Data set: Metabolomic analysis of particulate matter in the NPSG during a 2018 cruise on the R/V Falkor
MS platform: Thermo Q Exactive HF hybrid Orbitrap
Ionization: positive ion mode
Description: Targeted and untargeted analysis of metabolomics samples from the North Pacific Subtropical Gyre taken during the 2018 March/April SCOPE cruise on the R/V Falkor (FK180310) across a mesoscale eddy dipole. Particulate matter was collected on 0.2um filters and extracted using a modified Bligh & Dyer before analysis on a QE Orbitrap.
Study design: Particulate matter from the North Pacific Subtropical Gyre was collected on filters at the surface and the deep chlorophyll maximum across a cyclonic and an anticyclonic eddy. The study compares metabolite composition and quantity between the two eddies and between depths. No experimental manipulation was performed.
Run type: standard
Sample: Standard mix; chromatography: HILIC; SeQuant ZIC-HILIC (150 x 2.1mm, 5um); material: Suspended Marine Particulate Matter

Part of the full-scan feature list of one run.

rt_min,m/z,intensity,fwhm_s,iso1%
7.97,213.112,9.2e4,49,-
7.97,154.134,7.7e4,17,-
7.97,83.050,5.0e4,8,-
7.97,279.001,4.2e4,16,-
7.98,232.155,5.0e4,15,-
7.98,274.129,4.3e4,7,-
8.00,74.024,6.1e4,13,-
8.00,142.086,5.7e4,11,-
8.01,80.132,1.9e5,16,-
8.01,253.180,4.1e4,10,-
8.03,131.118,2.0e5,164,-
8.03,316.175,5.9e4,13,-
8.03,126.078,5.8e4,15,-
8.03,123.964,4.7e4,4,-
8.03,114.055,4.4e4,8,-
8.04,198.124,2.8e5,16,-
8.04,141.066,6.7e4,15,-
8.04,163.098,6.0e4,24,-
8.04,183.035,5.4e4,13,-
8.04,239.095,4.7e4,7,-
8.04,269.175,4.3e4,17,-
8.04,226.108,4.1e4,7,-
8.06,84.081,9.4e4,22,-
8.06,354.940,5.1e4,26,-
8.07,178.123,6.5e4,30,-
8.07,106.038,5.6e4,17,-
8.07,167.154,4.8e4,17,-
8.09,186.160,1.2e5,62,-
8.09,211.092,7.8e4,11,-
8.09,143.055,6.5e4,63,-
8.09,346.223,4.9e4,4,-
8.09,152.047,4.4e4,11,-
8.10,177.127,5.5e4,30,-
8.10,216.086,5.3e4,10,-
8.10,216.123,5.2e4,9,-
8.10,157.980,4.3e4,7,-
8.12,127.075,1.5e5,58,-
8.12,352.197,4.6e4,14,-
8.12,227.301,4.2e4,10,-
8.13,73.077,5.5e4,18,-
8.15,241.107,5.2e4,14,-
8.15,140.067,5.0e4,14,-
8.15,170.089,4.8e4,14,-
8.15,189.076,4.5e4,6,-
8.15,105.045,4.4e4,17,-
8.16,244.060,2.6e5,17,-
8.16,285.971,1.5e5,25,-
8.16,109.076,1.2e5,29,-
8.16,156.079,1.1e5,14,-
8.16,288.934,7.7e4,22,-
8.16,210.112,5.7e4,17,-
8.16,277.199,5.5e4,18,-
8.16,115.059,5.3e4,13,-
8.16,332.924,5.2e4,20,-
8.16,74.033,4.7e4,12,-
8.16,156.983,4.7e4,5,-
8.16,241.004,4.5e4,15,-
8.18,244.944,2.4e5,22,-
8.18,226.983,1.6e5,22,-
8.18,283.973,1.2e5,23,-
8.18,142.033,1.0e5,19,-
8.18,204.160,9.1e4,14,-
8.18,135.117,5.8e4,44,-
8.18,283.907,5.7e4,10,-
8.18,143.070,4.9e4,7,-
8.18,366.213,4.6e4,5,-
8.18,347.887,4.2e4,5,-
8.19,204.965,2.0e5,21,-
8.19,247.166,7.2e4,29,-
8.19,203.034,6.9e4,17,-
8.19,163.075,5.1e4,5,-
8.19,313.143,4.3e4,5,-
8.21,188.952,7.0e4,22,-
8.21,229.107,4.5e4,4,-
8.24,242.947,2.0e5,23,27
8.24,229.978,1.7e5,20,-
8.24,306.081,6.8e4,14,-
8.24,243.958,4.3e4,11,-
8.24,153.127,4.2e4,7,-
8.25,202.967,2.0e5,20,-
8.25,245.945,6.6e4,22,-
8.25,138.103,4.8e4,14,-
8.25,145.927,4.6e4,14,-
8.27,246.942,5.9e4,19,-
8.27,286.936,5.8e4,21,-
8.27,241.960,5.0e4,13,-
8.28,135.030,6.8e4,12,-
8.28,108.081,4.8e4,11,-
8.30,366.051,7.1e4,15,-
8.30,253.143,6.4e4,58,-
8.30,149.063,6.2e4,12,-
8.30,242.139,5.6e4,14,-
8.30,192.123,5.3e4,6,-
8.30,74.531,4.9e4,7,-
8.30,232.155,4.9e4,19,-
8.30,259.118,4.5e4,10,-
8.31,163.112,5.3e4,28,-
8.31,85.065,4.2e4,12,-
8.33,77.110,2.4e5,14,-
8.33,207.068,1.6e5,12,-
8.33,183.033,5.9e4,28,-
8.33,273.133,5.5e4,44,-
8.33,145.050,5.1e4,9,-
8.33,149.060,5.1e4,14,-
8.34,76.103,7.4e4,12,-
8.34,373.094,7.1e4,13,-
8.34,123.394,4.3e4,6,-
8.34,227.301,4.2e4,5,-
8.36,223.133,6.4e4,36,-
8.36,111.039,6.3e4,21,-
8.36,240.998,5.6e4,20,-
8.36,216.086,5.1e4,5,-
8.36,169.097,4.2e4,11,-
8.39,154.072,1.4e5,13,-
8.39,354.978,5.1e4,4,-
8.39,244.118,4.8e4,7,-
8.40,60.058,5.0e4,8,-
8.40,142.048,4.2e4,5,-
8.43,225.079,9.7e4,13,-
8.43,126.103,4.2e4,5,-
8.45,116.002,6.9e4,42,-
8.45,115.059,6.1e4,13,-
8.45,394.006,5.5e4,13,-
8.45,161.096,5.2e4,13,-
8.46,329.964,6.6e4,20,-
8.46,215.164,6.0e4,49,-
8.46,170.089,4.4e4,10,-
8.48,198.089,9.1e4,10,-
8.48,350.017,5.7e4,15,-
8.48,141.000,5.5e4,13,-
8.48,176.026,5.1e4,8,-
8.48,280.176,5.0e4,13,-
8.48,177.091,4.7e4,4,-
8.49,101.108,1.1e5,18,-
8.49,103.039,1.0e5,23,-
8.49,140.021,8.4e4,120,-
8.49,96.056,5.9e4,5,-
8.49,196.097,5.8e4,31,-
8.49,122.689,5.5e4,10,-
8.49,229.107,5.4e4,7,-
8.49,112.062,5.2e4,10,-
8.49,241.107,5.2e4,12,-
8.49,354.051,4.7e4,16,-
8.49,119.069,4.2e4,11,-
8.51,117.055,2.4e5,13,-
8.51,186.112,2.3e5,21,-
8.51,220.118,7.4e4,25,-
8.51,197.995,7.3e4,31,-
8.51,183.035,7.1e4,12,-
8.51,71.013,6.2e4,5,-
8.52,98.072,1.3e5,6,-
8.52,194.089,1.3e5,11,-
8.52,122.547,1.1e5,15,-
8.52,136.087,6.5e4,50,-
8.52,283.154,6.4e4,24,-
8.52,139.087,5.7e4,10,-
8.52,126.078,5.4e4,21,-
8.52,315.999,4.5e4,10,-
8.54,167.047,2.1e5,91,-
8.54,157.097,1.4e5,12,-
8.54,279.001,8.6e4,16,-
8.54,177.127,4.4e4,11,-
8.55,411.989,1.1e5,20,-
8.55,103.051,8.0e4,35,-
8.55,267.159,6.2e4,49,-
8.55,454.960,5.8e4,17,-
8.57,201.039,2.5e5,67,-
8.57,271.008,1.9e5,41,-
8.57,243.016,6.6e4,60,-
8.57,60.058,5.5e4,7,-
8.57,98.978,4.8e4,13,-
8.58,179.054,1.0e5,10,-
8.58,71.050,8.5e4,13,-
8.58,318.112,6.9e4,64,-
8.58,500.949,6.4e4,15,-
8.58,228.019,6.1e4,15,-
8.58,294.154,5.6e4,5,-
8.58,163.098,5.4e4,10,-
8.58,89.060,4.7e4,15,-
8.60,200.042,2.3e5,72,-
8.60,259.129,1.4e5,12,-
8.60,224.037,1.4e5,50,-
8.60,177.058,1.1e5,12,-
8.60,199.006,1.1e5,37,-
8.60,182.024,9.0e4,31,-
8.60,187.144,7.4e4,57,-
8.60,152.074,6.0e4,8,-
8.60,320.170,5.1e4,12,-
8.60,101.985,4.2e4,5,-
8.61,165.051,2.5e5,99,-
8.61,439.995,7.2e4,12,-
8.61,112.087,6.9e4,37,-
8.61,542.940,5.2e4,15,-
8.63,151.035,1.1e5,28,-
8.63,83.018,1.1e5,35,-
8.63,308.990,9.7e4,28,-
8.63,157.979,6.3e4,23,-
8.63,259.008,5.9e4,22,-
8.64,102.022,2.8e5,86,-
8.64,437.997,1.5e5,36,-
8.64,398.968,9.5e4,23,-
8.64,501.914,8.8e4,30,-
8.64,239.985,8.7e4,22,-
8.64,354.940,7.8e4,16,-
8.66,314.002,2.9e5,71,-
8.66,85.029,2.6e5,5,-
8.66,143.208,1.8e5,13,-
8.66,185.026,1.7e5,36,-
8.66,352.980,1.4e5,35,-
8.66,414.981,1.1e5,35,-
8.66,155.070,1.1e5,45,-
8.66,172.133,8.4e4,20,-
8.66,97.040,8.1e4,4,-
8.66,242.223,7.8e4,23,-
8.66,496.011,7.2e4,11,-
8.66,118.123,6.1e4,49,-
8.67,98.084,1.9e5,10,-
8.67,231.983,1.6e5,27,-
8.67,83.038,1.0e5,24,-
8.67,197.995,8.9e4,15,-
8.67,252.144,8.3e4,46,-
8.67,81.070,5.9e4,10,-
8.67,114.956,5.5e4,22,-
8.67,105.074,5.4e4,18,-
8.69,142.002,2.2e5,78,-
8.69,498.950,1.1e5,14,-
8.69,176.092,8.7e4,22,-
8.69,223.987,6.9e4,38,-
8.69,279.001,5.8e4,5,-
8.70,101.071,3.0e5,14,-
8.70,180.044,2.3e5,10,-
8.70,261.039,1.4e5,38,-
8.70,94.544,1.4e5,82,-
8.70,136.076,9.3e4,30,-
8.70,238.988,7.5e4,32,-
8.70,308.134,7.4e4,8,-
8.70,106.038,7.1e4,50,-
8.72,143.172,1.4e5,15,-
8.72,227.304,1.3e5,5,-
8.72,193.122,1.0e5,23,-
8.73,247.104,2.3e5,10,-
8.73,207.069,1.7e5,13,-
8.73,142.992,1.1e5,15,-
8.73,201.112,8.2e4,19,-
8.73,105.055,8.1e4,12,-
8.73,535.136,7.9e4,8,-
8.73,454.961,6.8e4,11,-
8.73,439.995,6.4e4,15,-
8.75,396.970,1.9e5,60,-
8.75,138.028,1.4e5,105,-
8.75,189.076,1.2e5,14,-
8.75,438.998,8.9e4,66,-
8.75,246.170,7.7e4,9,-
8.75,354.978,6.0e4,17,-
8.76,182.081,2.3e5,30,-
8.76,167.067,2.3e5,94,-
8.76,149.117,1.4e5,29,-
8.76,310.310,9.4e4,25,-
8.76,88.040,8.1e4,43,-
8.76,348.202,7.5e4,20,-
8.76,260.149,7.0e4,31,-
8.76,122.689,6.7e4,13,-
8.76,84.056,6.5e4,70,-
8.76,350.017,5.9e4,13,-
8.78,227.301,1.2e5,24,-
8.78,132.495,1.2e5,15,-
8.78,123.117,1.1e5,43,-
8.78,308.991,1.0e5,15,-
8.78,181.086,8.4e4,27,-
8.78,239.985,7.8e4,5,-
8.78,99.081,7.5e4,195,-
8.78,306.191,6.9e4,21,-
8.78,217.107,6.5e4,31,-
8.78,136.022,6.1e4,27,-
8.78,350.217,6.1e4,18,-
8.78,64.016,5.8e4,5,-
8.78,97.040,5.6e4,15,-
8.78,60.058,4.9e4,12,-
8.79,160.012,1.7e5,63,-
8.79,131.711,1.2e5,8,-
8.79,195.102,8.5e4,26,-
8.79,179.054,8.1e4,15,-
8.79,225.112,7.0e4,26,-
8.79,213.112,6.8e4,15,-
8.79,73.077,5.9e4,14,-
8.79,99.041,5.6e4,17,-
8.79,277.199,5.5e4,6,-
8.79,87.056,4.8e4,13,-
8.81,216.005,9.5e4,30,-
8.81,139.972,8.6e4,18,-
8.81,292.139,6.3e4,9,-
8.81,172.133,5.8e4,19,-
8.81,74.033,4.7e4,7,-
8.82,88.113,1.1e5,64,-
8.82,394.007,8.1e4,13,-
8.82,217.089,7.5e4,14,-
8.82,241.155,6.9e4,11,-
8.82,116.002,6.1e4,8,-
8.82,121.065,5.6e4,14,-
8.82,100.040,4.1e4,6,-
8.84,256.082,1.3e5,15,-
8.84,123.092,8.7e4,46,-
8.84,126.035,7.1e4,16,-
8.84,267.159,6.7e4,15,-
8.84,229.144,6.5e4,38,-
8.84,215.164,6.2e4,11,-
8.84,123.394,4.5e4,8,-
8.84,221.023,4.5e4,5,-
8.85,112.051,8.7e4,32,-
8.85,185.117,7.8e4,34,-
8.85,151.123,7.2e4,53,-
8.85,251.985,6.6e4,43,-
8.85,257.138,5.5e4,23,-
8.85,177.127,4.9e4,8,-
8.85,241.107,4.7e4,5,-
8.87,223.977,2.6e5,86,-
8.87,101.026,2.3e5,99,-
8.87,148.043,1.1e5,9,-
8.87,175.981,8.1e4,32,-
8.87,187.097,6.2e4,16,-
8.87,111.067,5.8e4,19,-
8.87,103.087,5.6e4,7,-
8.87,230.139,5.4e4,36,-
8.87,136.062,5.4e4,7,-
8.87,232.155,4.8e4,8,-
8.88,147.100,1.9e5,29,-
8.88,296.606,1.2e5,10,-
8.88,165.091,1.1e5,26,-
8.88,216.972,9.5e4,25,-
8.88,322.186,7.8e4,22,-
8.88,151.112,7.7e4,25,-
8.88,209.117,7.2e4,38,-
8.88,274.274,6.2e4,5,-
8.88,216.085,6.1e4,20,-
8.88,129.091,6.0e4,17,-
8.88,130.050,4.5e4,6,-
8.90,141.000,4.9e4,5,-
8.91,129.102,2.5e5,33,-
8.91,126.055,6.4e4,21,-
8.91,180.999,6.0e4,10,-
8.91,261.145,5.1e4,5,-
8.91,113.071,4.9e4,42,-
8.91,169.134,4.9e4,17,-
8.93,199.997,2.8e5,40,-
8.93,241.004,6.2e4,18,-
8.93,180.102,5.5e4,119,-
8.93,255.123,5.4e4,26,-
8.93,164.126,5.1e4,12,-
8.94,258.984,1.1e5,28,-
8.94,407.166,1.1e5,8,-
8.94,288.974,8.1e4,28,-
8.94,95.050,7.5e4,8,-
8.94,115.059,5.9e4,10,-
8.94,226.180,5.3e4,19,-
8.94,202.180,5.0e4,30,-
8.94,74.033,4.7e4,16,-
8.96,137.054,9.5e4,13,-
8.96,250.129,8.0e4,25,-
8.96,271.154,6.0e4,18,-
8.96,64.017,6.0e4,31,-
8.97,166.136,8.8e4,20,-
8.97,388.145,6.2e4,12,-
8.97,147.092,5.4e4,12,-
8.97,244.155,4.6e4,29,-
8.99,61.011,7.1e4,8,-
8.99,120.024,5.7e4,10,-
8.99,118.123,5.3e4,14,-
8.99,93.041,5.0e4,26,-
8.99,103.039,4.3e4,12,-
9.00,180.077,1.9e5,15,-
9.00,73.029,7.5e4,11,-
9.00,134.643,7.2e4,14,-
9.00,258.134,5.4e4,12,-
9.00,202.108,4.7e4,10,-
9.00,260.113,4.6e4,6,-
9.00,158.971,4.5e4,5,-
9.02,149.109,2.6e5,24,-
9.02,244.984,1.7e5,20,-
9.02,181.069,1.2e5,15,-
9.02,220.957,1.0e5,35,-
9.02,159.968,9.7e4,29,-
9.02,81.070,5.0e4,16,-
9.02,62.019,4.7e4,12,-
9.02,60.058,4.3e4,8,-
9.04,114.055,7.2e4,29,-
9.04,119.090,5.4e4,7,-
9.04,149.082,4.4e4,25,-
9.07,135.453,7.0e4,14,-
9.07,215.164,6.0e4,9,-
9.07,150.091,4.9e4,23,-
9.07,149.096,4.9e4,10,-
9.07,253.143,4.7e4,12,-
9.07,116.002,4.5e4,6,-
9.08,93.055,1.2e5,13,-
9.08,83.039,6.0e4,6,-
9.08,288.180,5.8e4,21,-
9.08,202.041,5.5e4,33,-
9.08,147.047,4.3e4,9,-
9.10,255.107,2.3e5,14,-
9.10,161.092,1.5e5,17,-
